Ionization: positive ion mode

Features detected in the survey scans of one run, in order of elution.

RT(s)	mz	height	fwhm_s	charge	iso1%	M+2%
599	158.006	3.2e1	9	-	-	-
599	186.958	3.2e1	3	-	-	-
600	139.991	3.2e1	13	-	-	-
602	110.023	3.2e1	11	-	-	-
602	143.964	1.6e1	9	-	-	-
603	100.515	2.8e1	9	-	-	-
603	130.971	4.2e1	13	-	-	-
604	416.199	5.4e1	9	1	34	-
604	516.260	1.5e1	5	-	-	-
605	319.289	1.4e1	5	-	-	-
606	461.246	3.1e1	5	-	-	-
606	502.251	2.3e1	9	-	-	-
606	437.173	5.8e1	9	1	26	-
607	318.292	6.2e1	4	-	-	-
607	111.523	1.5e1	3	-	-	-
607	169.974	1.3e1	4	-	-	-
607	338.215	1.5e1	5	-	-	-
607	119.089	1.3e1	4	-	-	-
608	318.289	6.2e1	7	-	-	-
608	253.204	1.3e1	4	-	-	-
609	135.120	1.3e1	3	-	-	-
610	1032.453	1.8e1	3	-	-	-
610	102.019	1.3e1	6	-	-	-
611	141.961	4.2e1	5	-	-	-
611	139.988	2.9e1	5	-	-	-
611	154.999	1.5e1	5	-	-	-
612	112.520	1.3e1	5	-	-	-
613	130.974	3.2e1	7	-	-	-
613	191.177	2.3e1	9	-	-	-
614	360.300	3.5e1	7	-	-	-
614	1032.464	2.7e1	9	-	-	-
615	346.280	5.3e1	12	1	28	-
615	135.122	2.0e1	10	-	-	-
615	143.969	1.5e1	5	-	-	-
616	367.130	6.2e1	8	-	-	-
617	366.130	4.5e1	6	-	-	-
617	368.135	3.5e1	3	-	-	-
617	498.281	2.6e1	5	-	-	-
617	677.326	2.6e1	6	1	54	-
617	1033.463	2.0e1	9	-	-	-
617	515.298	2.2e1	7	-	-	-
620	368.129	3.2e1	7	-	-	-
620	381.242	4.3e1	9	-	-	-
620	367.627	2.4e1	8	-	-	-
621	128.956	4.2e1	21	-	-	-
621	111.521	1.6e1	6	-	-	-
621	261.215	4.6e1	6	-	-	-
621	701.308	4.3e1	5	-	-	-
622	366.134	4.6e1	3	-	-	-
622	677.334	3.7e1	5	-	-	-
622	705.281	2.9e1	4	1	72	-
622	515.289	2.3e1	5	-	-	-
622	696.352	1.8e1	4	-	-	-
622	354.253	5.8e1	5	-	-	-
622	335.246	5.1e1	9	-	-	-
622	186.959	3.1e1	7	-	-	-
623	730.235	7.5e1	3	-	-	-
623	477.259	3.9e1	3	-	-	-
623	474.224	1.5e1	5	-	-	-
623	366.639	1.5e1	4	-	-	-
624	115.969	2.4e1	13	-	-	-
624	143.969	1.7e1	6	-	-	-
624	404.314	1.4e1	5	-	-	-
625	112.526	1.3e1	4	-	-	-
625	130.017	1.6e1	4	-	-	-
626	130.971	3.6e1	19	-	-	-
627	139.988	3.2e1	4	-	-	-
627	158.010	2.9e1	5	-	-	-
628	477.249	4.5e1	8	-	-	-
628	184.989	2.1e1	8	-	-	-
629	492.249	2.8e1	6	-	-	-
630	186.955	3.2e1	3	-	-	-
630	158.005	2.8e1	4	-	-	-
631	128.953	2.5e1	6	-	-	-
631	143.965	1.6e1	4	-	-	-
632	569.198	2.8e1	3	-	-	-
632	415.193	2.7e1	6	-	-	-
633	696.352	6.0e1	11	-	-	-
633	366.127	4.2e1	3	-	-	-
633	516.294	3.0e1	5	1	30	-
633	1043.433	2.7e1	5	-	-	-
633	522.251	1.4e1	2	-	-	-
633	703.300	2.7e1	8	-	-	-
633	568.213	1.7e1	5	-	-	-
633	365.637	1.4e1	6	-	-	-
633	169.983	1.4e1	3	-	-	-
634	571.209	2.6e1	3	-	-	-
634	358.134	1.8e1	5	-	-	-
634	158.001	2.4e1	8	-	-	-
634	154.996	1.6e1	4	-	-	-
635	366.132	4.4e1	6	-	-	-
635	1370.647	2.3e1	9	-	-	-
635	1044.935	2.0e1	5	-	-	-
635	1406.541	1.8e1	4	-	-	-
635	426.260	1.8e1	4	-	-	-
635	716.286	1.7e1	6	-	-	-
635	673.258	4.7e1	9	-	-	-
635	111.523	2.1e1	9	-	-	-
636	706.780	4.2e1	6	-	-	-
636	1377.602	2.4e1	5	-	-	-
